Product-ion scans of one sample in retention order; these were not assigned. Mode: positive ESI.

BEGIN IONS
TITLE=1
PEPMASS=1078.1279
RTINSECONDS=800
98.071 29
110.071 100
111.073 4
112.087 5
127.097 81
128.099 4
137.082 6
376.929 4
406.943 4
672.194 3
1074.138 4
1076.134 23
1078.131 39
END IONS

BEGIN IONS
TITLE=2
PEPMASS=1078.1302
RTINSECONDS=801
98.071 24
110.071 100
112.086 5
127.097 72
128.099 5
137.081 10
376.932 3
406.942 4
1074.134 4
1076.135 18
1078.132 33
END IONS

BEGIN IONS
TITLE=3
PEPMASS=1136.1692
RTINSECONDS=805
98.071 24
109.063 3
110.071 100
111.074 4
112.086 2
124.087 7
125.081 10
127.097 81
128.100 5
137.081 10
141.112 12
374.933 3
376.932 7
378.929 3
422.936 5
531.016 3
714.239 4
771.299 3
795.277 4
797.277 6
798.281 2
799.277 2
1132.170 8
1133.175 6
1134.170 43
1136.171 59
END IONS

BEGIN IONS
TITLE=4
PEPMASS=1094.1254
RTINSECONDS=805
98.071 29
110.071 100
111.073 5
127.097 84
128.099 3
137.081 8
374.932 3
376.933 5
422.937 6
531.017 4
672.196 4
727.254 3
729.251 6
755.233 7
1090.132 5
1091.134 4
1092.128 28
1094.125 41
END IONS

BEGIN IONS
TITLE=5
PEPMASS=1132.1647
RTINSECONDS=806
98.071 25
109.063 4
110.071 100
111.074 5
112.086 4
124.086 4
125.081 9
127.097 85
128.100 5
137.081 11
141.113 6
374.935 4
376.933 7
531.018 3
714.242 3
795.278 5
797.277 5
1132.169 20
END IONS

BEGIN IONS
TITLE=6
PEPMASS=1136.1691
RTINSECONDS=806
98.071 25
109.063 3
110.071 100
111.074 6
112.086 2
124.086 5
125.082 7
127.097 84
128.100 4
137.082 7
141.113 7
374.934 3
376.932 8
378.932 3
422.937 4
531.016 3
714.241 3
715.824 2
716.240 2
771.299 2
795.275 3
797.277 7
799.279 3
840.284 2
1132.172 7
1133.173 5
1134.171 38
1136.173 57
END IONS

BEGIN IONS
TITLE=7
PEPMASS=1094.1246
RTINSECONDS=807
98.071 26
110.071 100
111.073 5
127.097 85
128.100 4
137.082 8
141.113 3
374.934 3
376.931 5
378.931 3
420.941 3
422.938 5
531.018 5
672.196 5
727.256 3
729.255 5
731.252 3
755.233 5
1090.135 5
1092.131 29
1094.130 39
END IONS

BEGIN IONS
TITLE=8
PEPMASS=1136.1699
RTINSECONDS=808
98.071 23
109.063 3
110.071 100
111.073 5
112.086 5
124.087 6
125.081 10
127.097 80
128.100 4
137.081 8
141.113 8
374.933 4
376.931 8
378.929 3
422.937 5
531.017 2
714.240 3
771.301 3
795.276 3
797.280 6
798.284 2
799.279 3
1132.174 7
1133.174 6
1134.174 38
1136.174 52
END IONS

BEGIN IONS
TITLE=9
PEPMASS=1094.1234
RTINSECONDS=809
98.071 23
110.071 100
111.074 5
124.086 5
127.097 80
128.100 6
137.082 7
141.113 10
376.931 7
422.938 4
672.193 4
729.254 6
755.233 6
1090.138 7
1091.137 6
1092.130 30
1094.127 42
END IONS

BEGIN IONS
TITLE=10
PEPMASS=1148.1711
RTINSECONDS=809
98.071 25
110.071 100
111.074 6
124.087 6
125.082 13
127.097 82
128.101 6
137.082 8
376.932 7
809.279 7
1146.175 34
1148.172 51
END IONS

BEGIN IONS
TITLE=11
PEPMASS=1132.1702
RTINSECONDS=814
95.060 7
98.071 26
110.071 100
112.087 40
122.070 7
125.082 10
127.097 83
137.081 8
141.113 5
374.935 7
376.932 8
420.938 4
422.938 6
795.280 5
797.280 7
1132.172 18
END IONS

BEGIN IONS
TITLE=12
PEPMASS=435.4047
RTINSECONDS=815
96.055 5
124.086 100
141.113 17
435.405 83
END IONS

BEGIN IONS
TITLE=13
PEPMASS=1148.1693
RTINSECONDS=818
98.071 24
109.063 3
110.071 100
111.074 5
125.082 9
127.097 81
128.100 5
137.082 8
138.086 2
294.879 2
374.933 4
376.932 6
378.930 3
420.939 2
422.937 4
424.935 1
529.017 1
531.018 3
715.829 2
724.244 2
726.243 3
727.243 1
728.239 2
783.301 3
807.282 3
808.285 1
809.281 7
810.282 3
811.278 3
836.291 1
852.287 2
869.908 1
1144.176 5
1145.181 3
1146.176 32
1148.175 48
END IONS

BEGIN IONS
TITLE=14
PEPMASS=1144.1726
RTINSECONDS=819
98.071 25
109.063 3
110.071 100
111.074 5
125.082 11
127.097 78
128.100 5
137.082 8
374.933 6
376.933 5
378.929 2
420.939 2
422.936 4
531.019 2
713.828 2
724.244 3
726.242 3
783.301 2
807.281 5
809.280 7
810.283 2
852.285 2
1140.174 7
1141.172 3
1144.178 14
END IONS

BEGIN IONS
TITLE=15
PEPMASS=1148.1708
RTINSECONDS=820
83.060 1
98.071 27
109.063 3
110.071 100
111.074 5
125.082 10
127.097 84
128.100 5
137.082 9
294.879 2
374.934 4
376.932 7
378.930 3
420.939 2
422.938 4
424.936 2
531.018 2
713.827 1
715.826 2
724.244 2
726.244 3
727.246 1
728.241 2
781.302 1
783.300 3
785.300 2
807.282 3
809.279 7
810.283 2
811.280 3
852.286 2
869.909 2
1144.178 4
1145.181 4
1146.176 31
1148.174 49
END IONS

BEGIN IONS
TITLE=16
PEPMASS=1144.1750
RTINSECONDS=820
98.071 23
109.063 3
110.071 100
111.073 4
125.081 9
127.097 92
128.100 5
137.082 10
374.933 5
376.932 5
420.939 3
422.937 4
529.018 3
531.016 2
713.825 2
724.241 3
726.245 3
781.299 3
783.301 3
807.283 4
808.286 2
809.279 7
1140.172 6
1141.171 4
1144.176 15
END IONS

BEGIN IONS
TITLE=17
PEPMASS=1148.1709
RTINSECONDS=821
98.071 28
109.063 3
110.071 100
111.073 5
125.082 9
127.097 89
128.100 4
137.081 10
294.878 2
374.934 3
376.932 7
378.931 3
420.938 2
422.938 4
424.936 1
529.017 2
531.016 3
533.015 1
713.828 1
715.824 2
717.826 1
726.240 3
728.243 2
781.302 1
783.300 3
785.296 1
807.281 3
809.280 6
810.284 3
811.278 3
852.286 2
869.910 1
1144.176 5
1145.179 4
1146.175 33
1148.174 53
END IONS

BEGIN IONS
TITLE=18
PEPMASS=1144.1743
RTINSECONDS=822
98.071 25
109.063 3
110.071 100
111.073 3
125.081 11
127.097 84
128.100 3
137.082 9
374.932 5
376.931 6
420.937 3
422.937 4
531.017 2
713.828 2
724.241 3
726.243 3
781.301 2
783.300 2
807.280 5
808.283 2
809.279 6
867.913 2
1140.170 6
1141.176 2
1144.175 13
END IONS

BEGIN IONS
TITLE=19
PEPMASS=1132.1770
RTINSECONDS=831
98.071 26
109.063 3
110.071 100
111.073 3
125.082 8
127.097 83
128.100 4
137.081 10
294.879 2
374.933 5
376.932 6
420.938 3
422.937 4
531.017 3
712.246 3
713.827 2
714.242 3
769.302 2
771.300 3
795.280 5
796.284 2
797.278 6
840.286 2
1132.177 16
END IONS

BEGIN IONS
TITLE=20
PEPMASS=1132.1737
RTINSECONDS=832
98.071 27
109.063 3
110.071 100
111.073 4
125.081 10
127.097 83
128.100 3
137.082 9
374.934 6
376.932 7
420.940 3
422.938 3
529.020 2
531.019 2
712.243 2
714.243 3
769.302 2
771.298 2
795.282 4
796.284 2
797.282 6
799.280 2
840.287 2
869.910 2
1132.177 14
END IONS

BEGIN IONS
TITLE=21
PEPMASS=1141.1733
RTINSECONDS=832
98.071 27
99.075 2
109.063 4
110.071 100
111.074 7
125.082 8
127.097 80
128.100 6
137.082 7
294.877 2
376.931 6
378.930 5
422.937 3
424.935 2
531.018 2
533.016 2
714.239 2
717.824 2
797.281 3
798.283 2
799.279 5
800.281 2
1136.176 6
1137.176 28
1138.174 56
1139.175 31
1141.176 8
END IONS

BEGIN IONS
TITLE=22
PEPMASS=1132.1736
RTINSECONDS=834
98.071 26
109.063 4
110.071 100
111.074 3
125.082 12
127.097 83
128.101 4
137.082 10
292.882 2
374.934 6
376.932 7
420.940 3
422.938 3
531.018 2
714.243 3
795.279 4
797.279 6
1132.177 15
END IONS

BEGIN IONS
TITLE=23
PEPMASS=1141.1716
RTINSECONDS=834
98.071 30
109.063 4
110.071 100
111.073 7
125.082 10
127.097 80
128.100 7
137.082 8
376.931 5
378.929 5
422.938 4
424.936 4
531.015 2
716.240 3
797.279 3
798.282 3
799.278 4
1136.173 5
1137.176 26
1138.171 51
1139.174 26
1141.174 6
END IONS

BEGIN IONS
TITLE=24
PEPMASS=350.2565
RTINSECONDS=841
131.001 30
239.236 51
313.273 74
314.277 19
331.284 21
350.256 100
END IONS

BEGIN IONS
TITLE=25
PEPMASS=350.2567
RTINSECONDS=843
95.085 24
131.001 28
239.237 62
313.274 67
350.258 100
END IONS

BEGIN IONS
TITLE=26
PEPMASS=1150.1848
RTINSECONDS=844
98.071 24
109.063 4
110.071 100
111.073 5
124.087 1
125.082 8
127.097 85
128.100 5
137.081 10
141.112 2
374.933 3
376.932 7
378.930 3
420.939 2
422.936 4
424.936 2
531.019 3
715.824 2
726.258 2
728.257 4
729.262 2
730.258 1
783.315 2
785.315 3
787.311 1
809.295 3
811.295 8
812.299 3
813.293 2
838.308 1
854.300 2
867.912 1
1146.192 7
1147.197 5
1148.191 44
1150.189 66
END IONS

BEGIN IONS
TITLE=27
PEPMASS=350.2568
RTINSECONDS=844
131.000 27
239.236 55
313.274 64
350.257 100
END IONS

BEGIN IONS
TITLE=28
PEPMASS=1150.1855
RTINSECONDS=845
98.071 25
109.063 3
110.071 100
111.074 5
125.082 9
127.097 85
128.100 5
137.082 9
374.933 3
376.931 6
378.930 2
420.939 2
422.936 4
424.935 1
531.016 2
533.015 1
713.827 2
715.825 2
726.257 2
728.257 3
730.254 2
783.315 1
785.315 4
787.315 2
809.296 4
810.300 2
811.294 9
812.297 4
813.293 4
838.304 2
854.301 3
869.912 2
1146.192 6
1147.194 5
1148.190 43
1150.188 68
END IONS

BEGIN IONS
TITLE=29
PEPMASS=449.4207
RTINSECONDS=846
96.055 6
124.086 100
125.089 6
141.113 19
449.421 86
END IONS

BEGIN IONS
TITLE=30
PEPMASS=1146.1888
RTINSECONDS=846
83.060 1
98.071 25
109.063 3
110.071 100
111.074 3
125.082 9
127.097 85
128.100 3
137.081 9
292.881 1
294.879 1
374.933 5
376.931 7
378.929 1
420.938 3
422.937 4
529.019 3
531.017 3
713.826 2
715.825 2
726.259 3
728.257 3
783.317 2
785.315 3
809.297 6
810.298 2
811.294 8
812.298 2
813.294 2
838.305 2
852.304 2
854.299 2
867.913 2
869.911 1
1132.179 1
1146.191 19
END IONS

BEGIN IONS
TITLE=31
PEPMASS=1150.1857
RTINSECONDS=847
98.071 27
109.063 3
110.071 100
111.074 5
125.082 10
127.097 87
128.100 4
137.082 9
294.879 2
374.934 3
376.932 6
378.930 2
420.939 2
422.938 4
531.018 3
713.827 2
715.827 2
717.824 1
726.259 2
728.259 4
729.264 1
730.258 2
785.316 4
787.317 1
809.299 4
810.298 2
811.297 9
812.300 4
813.296 4
838.307 2
854.303 2
869.913 2
1146.193 7
1147.197 5
1148.192 44
1150.190 70
END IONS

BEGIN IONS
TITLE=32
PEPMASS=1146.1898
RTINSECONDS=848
83.060 1
98.071 25
109.063 3
110.071 100
111.074 4
125.082 9
127.097 86
128.100 3
137.081 9
204.086 1
292.880 1
374.933 4
376.931 6
420.938 4
422.938 4
529.020 2
531.019 2
713.826 3
715.826 2
726.260 3
727.259 1
728.257 4
783.318 2
785.315 3
809.296 6
810.302 2
811.295 8
812.298 2
813.292 2
838.309 1
852.303 2
854.299 2
867.913 2
869.910 2
1132.182 1
1146.191 21
END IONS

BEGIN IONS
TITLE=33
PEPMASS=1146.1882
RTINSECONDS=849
98.071 24
109.063 4
110.071 100
111.073 4
125.081 9
127.097 87
128.100 4
137.082 9
204.086 2
294.879 1
374.933 6
376.931 6
378.929 1
420.939 4
422.937 4
529.018 2
531.016 3
713.828 2
715.828 2
726.259 2
728.258 4
729.262 1
783.316 2
785.315 3
809.296 6
810.301 2
811.295 8
812.298 1
813.292 2
838.305 1
852.304 2
854.301 2
867.912 1
869.909 3
1146.194 19
END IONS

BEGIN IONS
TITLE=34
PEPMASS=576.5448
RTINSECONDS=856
95.085 9
98.070 14
110.071 46
112.075 7
127.097 13
155.117 5
224.200 94
225.204 15
238.216 9
292.880 21
294.877 36
296.876 16
304.261 5
322.310 15
336.324 8
421.367 33
422.370 9
574.531 7
574.596 7
576.546 100
END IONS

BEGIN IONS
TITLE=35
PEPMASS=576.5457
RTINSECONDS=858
95.085 5
98.070 9
110.071 43
112.075 5
127.097 12
224.200 100
225.203 16
238.216 11
292.880 18
294.877 27
296.875 15
322.310 12
336.325 8
421.367 38
422.370 10
574.531 6
574.596 5
576.545 95
END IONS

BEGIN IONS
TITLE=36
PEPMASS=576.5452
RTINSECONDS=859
95.085 4
98.071 8
109.100 3
110.071 19
112.075 5
127.098 4
129.054 3
224.200 100
225.203 13
238.215 5
292.880 8
294.878 12
296.877 6
322.310 8
336.325 8
421.367 26
422.370 7
574.531 3
574.596 3
576.546 81
END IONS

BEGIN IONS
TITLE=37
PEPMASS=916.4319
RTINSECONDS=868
210.185 6
212.201 100
213.204 14
282.279 26
283.281 5
326.280 5
633.167 2
635.165 5
637.160 3
914.436 15
916.435 31
END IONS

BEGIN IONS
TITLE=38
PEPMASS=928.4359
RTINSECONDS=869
212.200 15
224.200 100
225.203 13
282.279 27
283.282 5
338.280 4
647.163 4
926.437 16
928.436 29
END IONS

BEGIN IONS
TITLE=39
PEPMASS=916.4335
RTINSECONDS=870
155.117 2
210.185 6
212.200 100
213.203 13
282.279 25
283.282 4
326.280 4
633.162 3
635.161 6
914.436 13
916.436 25
END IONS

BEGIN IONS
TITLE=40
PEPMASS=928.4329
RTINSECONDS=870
212.200 8
224.200 100
225.204 10
282.278 21
283.282 5
338.280 4
647.165 4
926.437 12
928.436 26
END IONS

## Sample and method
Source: Pseudoceratina (sponge)
Sample: extract: dichloromethane-methanol (1:1); material: frozen sponge tissue; setting: Solomon Islands; method: C18 reversed phase, positive ESI, Bruker ImpactII Qq-TOF
Title: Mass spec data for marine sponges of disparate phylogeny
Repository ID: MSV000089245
